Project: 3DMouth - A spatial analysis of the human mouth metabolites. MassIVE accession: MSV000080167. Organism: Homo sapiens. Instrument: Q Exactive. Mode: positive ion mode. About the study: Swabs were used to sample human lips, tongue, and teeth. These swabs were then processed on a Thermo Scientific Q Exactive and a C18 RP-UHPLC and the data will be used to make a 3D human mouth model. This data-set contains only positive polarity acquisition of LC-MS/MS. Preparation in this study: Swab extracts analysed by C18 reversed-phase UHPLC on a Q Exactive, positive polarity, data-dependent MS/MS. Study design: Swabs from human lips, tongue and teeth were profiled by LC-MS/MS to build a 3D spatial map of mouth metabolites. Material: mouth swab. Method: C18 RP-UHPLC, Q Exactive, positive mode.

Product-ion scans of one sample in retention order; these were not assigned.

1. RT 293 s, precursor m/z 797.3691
dominant, 50-100% | 155.070 259.107
intermediate, 15-50% | 111.044 173.081 193.097 217.107 231.113 303.134 797.370
minor, 0-15% | 83.050 129.055 149.071 156.074 175.050 213.102 215.118 241.097 260.111 365.170 433.206 475.207 519.233

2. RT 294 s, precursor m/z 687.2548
dominant, 50-100% | 687.262
minor, 0-15% | 101.060 155.070 173.081 217.110 219.080 251.084 273.064 361.116 489.173 643.229

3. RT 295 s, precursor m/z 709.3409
dominant, 50-100% | 155.070
intermediate, 15-50% | 173.081 217.107 649.306 693.332
minor, 0-15% | 83.050 111.044 127.075 129.055 156.073 199.096 218.110 261.133 389.180 433.206 605.280 650.309 694.335

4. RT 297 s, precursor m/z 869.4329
dominant, 50-100% | 155.070
intermediate, 15-50% | 111.044 173.081 217.107
minor, 0-15% | 83.050 89.060 101.060 109.065 127.075 129.055 133.086 137.060 156.073 174.084 181.086 199.096 218.110 261.133 389.180 433.206 477.233 649.306

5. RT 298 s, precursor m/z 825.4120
dominant, 50-100% | 155.070
intermediate, 15-50% | 111.044 173.081 217.107
minor, 0-15% | 83.050 89.060 101.060 109.065 127.075 129.055 133.086 137.060 156.073 174.084 199.096 218.110 261.133 345.154 389.180 433.207 605.280 649.306

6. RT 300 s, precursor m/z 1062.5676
dominant, 50-100% | 155.070
intermediate, 15-50% | 89.060 111.044 173.081 217.107
minor, 0-15% | 83.050 87.045 109.065 127.075 129.055 133.086 137.060 156.073 174.084 181.086 199.096 218.110 261.133 305.159 389.180 433.206 477.233

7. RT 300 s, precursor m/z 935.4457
dominant, 50-100% | 935.445
minor, 0-15% | 155.072 173.083

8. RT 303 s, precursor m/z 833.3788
dominant, 50-100% | 155.070 833.377
intermediate, 15-50% | 111.044 129.055 173.081 217.107
minor, 0-15% | 83.050 101.060 123.081 127.075 147.065 156.074 175.075 185.081 199.097 218.110 229.107 345.155 389.180 433.207 434.211 649.308

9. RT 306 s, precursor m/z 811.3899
dominant, 50-100% | 155.070
intermediate, 15-50% | 101.060 111.044 173.081 217.107 433.207
minor, 0-15% | 83.050 103.077 123.093 129.056 149.073 156.076 193.100 199.099 218.113 219.079 259.112 261.137 317.159 389.184 434.214 649.319

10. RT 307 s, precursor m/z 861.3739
dominant, 50-100% | 155.070
intermediate, 15-50% | 111.044 149.071 173.081 193.097 217.107 219.076 259.108 365.170
minor, 0-15% | 107.072 156.073 175.087 231.113 241.097 261.133 281.113 303.133 347.160 366.173 433.206 581.271 861.375

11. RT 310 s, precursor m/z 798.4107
dominant, 50-100% | 155.070
intermediate, 15-50% | 173.081 217.107 433.207 693.332
minor, 0-15% | 83.050 89.061 111.044 127.077 129.055 137.061 156.074 199.097 218.110 261.133 389.180 434.211 477.233 605.279 649.306 650.313 694.334

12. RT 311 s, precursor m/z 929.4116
dominant, 50-100% | 155.070
intermediate, 15-50% | 111.044 173.081 217.107 219.076 433.206
minor, 0-15% | 83.050 107.071 127.075 129.055 156.073 199.096 218.110 220.080 261.133 263.102 281.113 325.139 389.180 434.210 435.174 649.306
